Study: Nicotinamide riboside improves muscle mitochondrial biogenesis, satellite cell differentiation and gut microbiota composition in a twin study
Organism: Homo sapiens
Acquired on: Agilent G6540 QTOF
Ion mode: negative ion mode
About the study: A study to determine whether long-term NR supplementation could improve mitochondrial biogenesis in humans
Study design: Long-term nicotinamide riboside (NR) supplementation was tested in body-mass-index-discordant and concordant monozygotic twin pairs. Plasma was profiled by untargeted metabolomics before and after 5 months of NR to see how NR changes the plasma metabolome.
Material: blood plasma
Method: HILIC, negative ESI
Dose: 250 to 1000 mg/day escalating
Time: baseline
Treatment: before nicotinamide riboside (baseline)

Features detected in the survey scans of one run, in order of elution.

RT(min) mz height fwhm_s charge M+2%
6.97 643.002 9.7e2 35 - -
6.97 454.994 9.2e2 9 - -
6.97 458.992 9.1e2 12 - -
6.97 259.001 8.4e2 15 - -
6.97 324.995 8.3e2 3 - -
6.97 272.996 8.1e2 7 - -
6.98 474.996 1.2e3 13 - -
6.98 250.995 8.6e2 12 - -
6.98 422.998 8.3e2 10 - -
6.99 655.000 9.3e2 23 - -
6.99 428.996 8.8e2 40 - -
6.99 701.002 8.7e2 10 - -
7.00 376.992 1.0e3 9 - -
7.00 497.001 8.3e2 10 - -
7.01 336.989 1.1e3 9 - -
7.01 628.996 8.8e2 4 - -
7.01 504.995 8.3e2 4 - -
7.02 482.994 9.6e2 14 - -
7.02 410.993 9.4e2 8 - -
7.02 590.991 8.2e2 4 - -
7.02 464.997 8.2e2 21 - -
7.03 296.999 8.9e2 19 - -
7.04 318.984 8.8e2 5 - -
7.04 545.001 8.6e2 9 - -
7.05 344.992 9.0e2 5 - -
7.05 579.002 8.5e2 15 - -
7.05 508.997 8.4e2 7 - -
7.05 468.997 8.2e2 12 - -
7.06 350.993 1.0e3 45 - -
7.06 486.997 1.0e3 18 - -
7.06 394.990 8.5e2 31 - -
7.07 373.000 8.9e2 7 - -
7.08 294.990 9.0e2 5 - -
7.09 356.996 1.2e3 41 - -
7.09 454.998 1.0e3 7 - -
7.09 620.997 8.3e2 26 - -
7.10 496.991 8.9e2 6 - -
7.10 598.999 8.8e2 9 - -
7.10 402.994 8.3e2 14 - -
7.11 490.994 8.6e2 18 - -
7.12 368.989 1.2e3 21 - -
7.12 392.989 8.8e2 39 - -
7.12 512.995 8.7e2 43 - -
7.12 322.994 8.3e2 5 - -
7.12 366.995 8.3e2 12 - -
7.13 318.991 9.4e2 7 - -
7.13 294.984 8.3e2 8 - -
7.14 432.999 8.6e2 13 - -
7.14 584.996 8.6e2 45 - -
7.14 346.994 8.3e2 36 - -
7.14 338.998 8.2e2 13 - -
7.16 354.996 1.0e3 18 - -
7.17 318.985 1.3e3 10 - -
7.17 314.988 9.1e2 18 - -
7.17 530.996 8.6e2 21 - -
7.19 256.987 9.2e2 13 - -
7.19 280.985 8.6e2 5 - -
7.19 344.991 8.2e2 4 - -
7.20 450.994 9.7e2 54 - -
7.20 528.997 8.5e2 20 - -
7.20 380.996 8.2e2 10 - -
7.21 324.993 1.0e3 32 - -
7.21 370.995 8.8e2 9 - -
7.21 541.002 8.3e2 3 - -
7.23 344.996 8.5e2 6 - -
7.24 314.992 1.1e3 15 - -
7.25 350.993 9.6e2 24 - -
7.25 548.999 8.4e2 29 - -
7.26 501.002 9.5e2 12 - -
7.26 342.990 8.5e2 4 - -
7.26 514.999 8.4e2 6 - -
7.27 388.994 9.0e2 23 - -
7.27 470.995 8.9e2 23 - -
7.28 474.999 9.8e2 28 - -
7.28 453.001 9.0e2 12 - -
7.28 632.999 8.6e2 34 - -
7.28 444.988 8.4e2 8 - -
7.28 316.991 8.4e2 15 - -
7.28 574.989 8.4e2 7 - -
7.29 456.995 9.4e2 24 - -
7.29 484.995 9.1e2 10 - -
7.29 415.000 8.3e2 4 - -
7.30 423.001 9.1e2 13 - -
7.30 400.991 8.6e2 5 - -
7.31 250.997 9.7e2 6 - -
7.31 599.003 8.9e2 6 - -
7.32 338.991 9.5e2 13 - -
7.32 336.989 8.8e2 12 - -
7.33 341.004 1.0e3 5 - -
7.33 376.989 9.3e2 13 - -
7.33 402.998 8.5e2 13 - -
7.34 366.993 8.3e2 8 - -
7.35 386.993 9.5e2 18 - -
7.35 424.987 8.2e2 6 - -
7.37 653.001 8.4e2 39 - -
7.37 605.003 8.3e2 9 - -
7.37 550.992 8.3e2 4 - -
7.38 562.997 9.7e2 18 - -
7.38 226.992 9.2e2 13 - -
7.38 640.995 8.9e2 12 - -
7.38 679.004 8.4e2 13 - -
7.38 507.002 8.3e2 5 - -
7.38 687.004 8.2e2 12 - -
7.39 456.990 9.8e2 10 - -
7.39 630.999 8.6e2 16 - -
7.39 434.994 8.4e2 35 - -
7.40 564.998 9.0e2 53 - -
7.40 520.994 8.8e2 10 - -
7.40 390.992 8.2e2 6 - -
7.41 430.998 8.8e2 13 - -
7.41 515.004 8.2e2 3 - -
7.43 326.991 1.3e3 40 - -
7.43 298.997 8.9e2 6 - -
7.43 595.004 8.6e2 17 - -
7.44 376.993 1.1e3 9 - -
7.44 318.990 9.3e2 18 - -
7.44 436.992 9.1e2 2 - -
7.44 536.996 8.4e2 9 - -
7.44 454.999 8.4e2 7 - -
7.44 488.997 8.2e2 24 - -
7.45 384.995 8.9e2 13 - -
7.45 364.990 8.6e2 7 - -
7.46 655.001 8.5e2 10 - -
7.46 420.996 8.5e2 35 - -
7.46 340.997 8.3e2 5 - -
7.47 506.992 8.6e2 31 - -
7.47 458.992 8.5e2 13 - -
7.48 484.993 9.4e2 5 - -
7.48 370.995 9.0e2 26 - -
7.49 294.986 9.7e2 23 - -
7.49 312.993 9.1e2 6 - -
7.49 504.996 9.0e2 13 - -
7.49 600.995 8.8e2 6 - -
7.50 490.993 9.1e2 22 - -
7.51 406.995 9.5e2 57 - -
7.51 376.988 9.1e2 3 - -
7.51 590.987 8.4e2 6 - -
7.51 332.999 8.3e2 48 - -
7.52 356.995 1.3e3 28 - -
7.53 354.994 1.1e3 9 - -
7.53 412.994 8.5e2 14 - -
7.54 619.003 9.6e2 43 - -
7.54 390.999 9.1e2 11 - -
7.54 368.992 8.2e2 11 - -
7.56 272.959 1.0e3 3 - -
7.57 246.960 9.5e2 4 - -
7.57 322.990 8.6e2 5 - -
7.58 589.000 8.3e2 19 - -
7.60 526.993 8.7e2 7 - -
7.60 467.000 8.6e2 6 - -
7.61 314.990 1.0e3 28 - -
7.61 456.994 9.6e2 14 - -
7.61 514.997 9.4e2 27 - -
7.61 522.998 8.3e2 35 - -
7.62 386.990 9.1e2 5 - -
7.62 438.997 8.7e2 6 - -
7.63 482.997 9.9e2 13 - -
7.64 326.990 1.1e3 13 - -
7.64 576.993 8.2e2 14 - -
7.65 554.995 9.2e2 25 - -
7.65 392.989 8.3e2 9 - -
7.66 695.002 9.2e2 13 - -
7.66 696.999 8.9e2 17 - -
7.66 344.993 8.9e2 6 - -
7.66 484.995 8.5e2 12 - -
7.66 436.997 8.4e2 13 - -
7.67 388.997 9.4e2 13 - -
7.68 408.994 1.0e3 59 - -
7.68 432.999 9.7e2 12 - -
7.68 467.000 9.6e2 6 - -
7.68 434.991 8.3e2 8 - -
7.69 516.994 9.3e2 3 - -
7.69 547.002 9.1e2 19 - -
7.69 452.997 8.9e2 13 - -
7.70 567.000 9.1e2 62 - -
7.70 430.999 8.4e2 5 - -
7.71 341.002 1.2e3 14 - -
7.71 368.991 1.0e3 7 - -
7.71 426.987 8.2e2 21 - -
7.72 422.995 9.3e2 5 - -
7.72 342.987 8.3e2 9 - -
7.72 618.999 8.2e2 15 - -
7.73 390.994 1.0e3 18 - -
7.73 562.996 9.7e2 17 - -
7.74 318.987 9.2e2 15 - -
7.74 436.995 8.8e2 6 - -
7.74 616.999 8.7e2 15 - -
7.76 384.996 9.4e2 18 - -
7.76 689.005 8.9e2 22 - -
7.76 594.997 8.9e2 6 - -
7.76 579.001 8.7e2 4 - -
7.76 474.988 8.3e2 4 - -
7.77 553.000 8.3e2 12 - -
7.78 424.990 9.5e2 12 - -
7.78 438.997 9.0e2 5 - -
7.78 632.999 8.4e2 14 - -
7.79 454.992 9.3e2 11 - -
7.79 378.998 9.3e2 21 - -
7.79 456.996 8.6e2 6 - -
7.80 292.985 9.2e2 5 - -
7.81 372.994 9.4e2 9 - -
7.81 418.994 8.8e2 20 - -
7.81 430.989 8.5e2 7 - -
7.82 434.990 1.0e3 6 - -
7.82 290.990 8.3e2 9 - -
7.83 376.989 9.8e2 12 - -
7.84 648.999 8.2e2 18 - -
7.85 447.000 9.8e2 13 - -
7.85 684.997 8.5e2 13 - -
7.85 590.993 8.4e2 10 - -
7.85 530.999 8.2e2 6 - -
7.86 440.996 1.2e3 20 - -
7.86 423.002 1.0e3 10 - -
7.87 239.017 1.2e3 2 - -
7.87 550.996 9.9e2 33 - -
7.87 458.992 9.3e2 26 - -
7.88 340.996 8.9e2 6 - -
7.88 655.002 8.5e2 4 - -
7.88 482.996 8.4e2 6 - -
7.88 548.992 8.3e2 18 - -
7.89 450.996 8.9e2 13 - -
7.89 402.996 8.6e2 28 - -
7.89 657.001 8.4e2 9 - -
7.89 360.993 8.2e2 16 - -
7.89 466.995 8.2e2 7 - -
7.92 500.990 8.5e2 6 - -
7.93 416.997 9.5e2 24 - -
7.93 432.994 8.8e2 13 - -
7.94 324.993 9.7e2 34 - -
7.94 478.997 8.4e2 12 - -
7.95 634.996 8.9e2 5 - -
7.95 388.994 8.7e2 13 - -
7.95 472.996 8.4e2 34 - -
7.96 455.001 1.1e3 24 - -
7.98 400.994 1.1e3 34 - -
7.98 551.001 9.0e2 4 - -
7.98 338.997 8.7e2 9 - -
7.99 332.997 9.6e2 10 - -
8.00 294.985 1.2e3 21 - -
8.01 300.992 9.1e2 9 - -
8.01 607.001 8.7e2 10 - -
8.01 230.989 8.6e2 33 - -
8.01 1035.002 8.5e2 20 - -
8.01 638.998 8.4e2 15 - -
8.02 562.996 8.5e2 7 - -
8.02 433.002 8.3e2 5 - -
8.03 350.991 1.2e3 20 - -
8.03 368.991 1.0e3 23 - -
8.03 386.990 8.6e2 17 - -
8.04 483.001 9.2e2 10 - -
8.05 390.998 1.2e3 27 - -
8.05 418.992 1.1e3 9 - -
8.05 276.992 9.2e2 7 - -
8.05 408.993 8.7e2 28 - -
8.05 384.996 8.6e2 10 - -
8.06 268.987 9.3e2 7 - -
8.07 690.996 8.5e2 4 - -
8.10 538.830 1.3e3 6 - -
8.10 490.992 1.0e3 10 - -
8.11 1033.990 1.2e3 71 - -
8.11 326.990 1.2e3 12 - -
8.11 358.997 1.1e3 9 - -
8.12 668.787 1.1e3 4 - -
8.13 134.866 9.0e2 9 - -
8.14 434.996 8.9e2 20 - -
8.14 440.999 8.6e2 4 - -
8.14 712.992 8.2e2 6 - -
8.18 259.000 8.8e2 26 - -
8.18 523.001 8.6e2 4 - -
8.20 406.991 9.4e2 18 - -
8.22 356.995 9.8e2 28 - -
8.22 478.998 8.2e2 3 - -
8.23 663.002 9.1e2 25 - -
8.23 649.003 8.7e2 10 - -
8.24 354.998 8.5e2 7 - -
8.25 218.989 1.0e3 9 - -
8.26 358.993 1.1e3 6 - -
8.26 306.998 1.0e3 9 - -
8.26 294.985 9.2e2 10 - -
8.27 374.991 1.2e3 21 - -
8.27 424.994 8.5e2 4 - -
8.28 432.999 8.2e2 6 - -
8.29 384.994 9.1e2 15 - -
8.29 318.984 8.8e2 7 - -
8.30 326.991 1.0e3 12 - -
8.31 376.990 1.0e3 12 - -
8.31 595.001 8.2e2 15 - -
8.33 654.995 8.7e2 18 - -
8.34 314.991 1.1e3 26 - -
8.34 438.997 9.6e2 6 - -
8.34 553.001 8.3e2 9 - -
8.35 614.992 8.3e2 5 - -
8.36 294.983 1.2e3 10 - -
8.36 386.989 8.7e2 6 - -
8.37 346.994 9.3e2 40 - -
8.38 582.994 8.7e2 12 - -
8.38 454.997 8.3e2 24 - -
8.39 268.986 1.2e3 19 - -
8.40 522.995 9.3e2 10 - -
8.40 244.986 8.9e2 11 - -
8.41 486.998 9.8e2 39 - -
8.42 555.000 8.6e2 45 - -
8.42 504.994 8.3e2 12 - -
8.44 472.995 9.1e2 9 - -
8.46 436.994 1.1e3 34 - -
8.46 622.990 8.6e2 6 - -
8.48 386.993 9.7e2 24 - -
8.50 370.995 8.3e2 15 - -
8.52 456.992 9.1e2 4 - -
8.52 382.995 9.1e2 19 - -
8.52 502.998 8.6e2 34 - -
8.52 562.994 8.5e2 6 - -
8.53 326.987 1.1e3 6 - -
8.53 226.995 9.7e2 23 - -
8.53 438.998 9.3e2 8 - -
8.53 552.994 8.5e2 7 - -
8.53 616.995 8.2e2 26 - -
8.54 604.996 9.1e2 26 - -
8.54 450.988 8.5e2 4 - -
8.54 613.002 8.5e2 11 - -
8.55 482.999 9.2e2 9 - -
8.55 490.993 8.6e2 23 - -
8.56 306.998 8.9e2 17 - -
8.56 324.991 8.6e2 18 - -
8.56 458.992 8.6e2 17 - -
8.57 308.999 1.1e3 28 - -
8.58 308.996 1.0e3 9 - -
8.58 338.990 9.5e2 10 - -
8.58 386.987 9.2e2 8 - -
8.58 406.994 9.0e2 37 - -
8.58 244.990 8.9e2 6 - -
8.58 597.001 8.2e2 22 - -
8.59 318.985 1.1e3 11 - -
8.59 438.995 8.2e2 4 - -
8.60 390.998 9.8e2 33 - -
8.60 451.000 9.5e2 6 - -
8.60 523.002 8.6e2 12 - -
8.61 418.994 1.1e3 37 - -
8.61 384.993 1.0e3 25 - -
8.62 470.993 1.0e3 16 - -
8.62 508.994 9.1e2 4 - -
8.63 230.987 8.8e2 24 - -
8.63 280.986 8.2e2 12 - -
8.64 368.990 8.3e2 17 - -
8.66 368.992 1.0e3 18 - -
8.66 476.993 8.5e2 12 - -
8.66 388.996 8.3e2 5 - -
8.66 376.986 8.3e2 6 - -
8.66 514.994 8.1e2 4 - -
8.67 350.993 1.1e3 34 - -
8.67 268.987 1.1e3 8 - -
8.67 392.987 9.7e2 4 - -
8.67 474.988 9.5e2 4 - -
8.68 326.990 1.1e3 24 - -
8.69 438.997 8.2e2 15 - -
8.70 663.006 8.4e2 7 - -
8.71 566.995 9.6e2 23 - -
8.71 408.996 9.4e2 4 - -
8.71 508.991 8.4e2 15 - -
8.72 500.996 8.4e2 33 - -
8.72 480.997 8.3e2 17 - -
8.74 376.993 8.9e2 7 - -
8.74 482.999 8.8e2 13 - -
8.75 332.997 1.0e3 4 - -
8.75 414.999 8.9e2 7 - -
8.75 294.985 8.2e2 17 - -
8.76 358.996 1.3e3 31 - -
8.76 250.995 9.1e2 26 - -
8.76 499.001 8.5e2 24 - -
8.77 442.990 1.1e3 5 - -
8.78 420.999 1.0e3 17 - -
8.79 434.993 8.3e2 21 - -
8.80 540.996 9.8e2 15 - -
8.80 467.002 9.1e2 4 - -
8.80 338.997 8.9e2 10 - -
8.80 262.993 8.4e2 18 - -
8.81 554.996 8.6e2 9 - -
8.81 296.997 8.4e2 10 - -
8.83 366.993 9.2e2 15 - -
8.83 226.995 9.1e2 4 - -
8.84 408.992 8.7e2 17 - -
8.84 605.000 8.6e2 15 - -
8.84 422.995 8.5e2 29 - -
8.84 340.998 8.5e2 15 - -
8.84 581.000 8.2e2 15 - -
8.85 452.993 8.4e2 6 - -
8.85 370.994 8.2e2 17 - -
8.86 350.991 9.5e2 21 - -
8.86 458.993 9.2e2 25 - -
8.86 647.004 8.2e2 15 - -
8.87 336.994 1.0e3 4 - -
8.88 244.987 1.1e3 27 - -
8.89 324.993 9.2e2 5 - -
8.89 318.983 8.8e2 16 - -
8.89 338.991 8.6e2 9 - -
8.89 654.999 8.2e2 31 - -
8.91 582.999 9.7e2 8 - -
8.92 374.992 1.2e3 32 - -
8.92 408.995 9.5e2 9 - -
8.95 296.997 1.1e3 15 - -
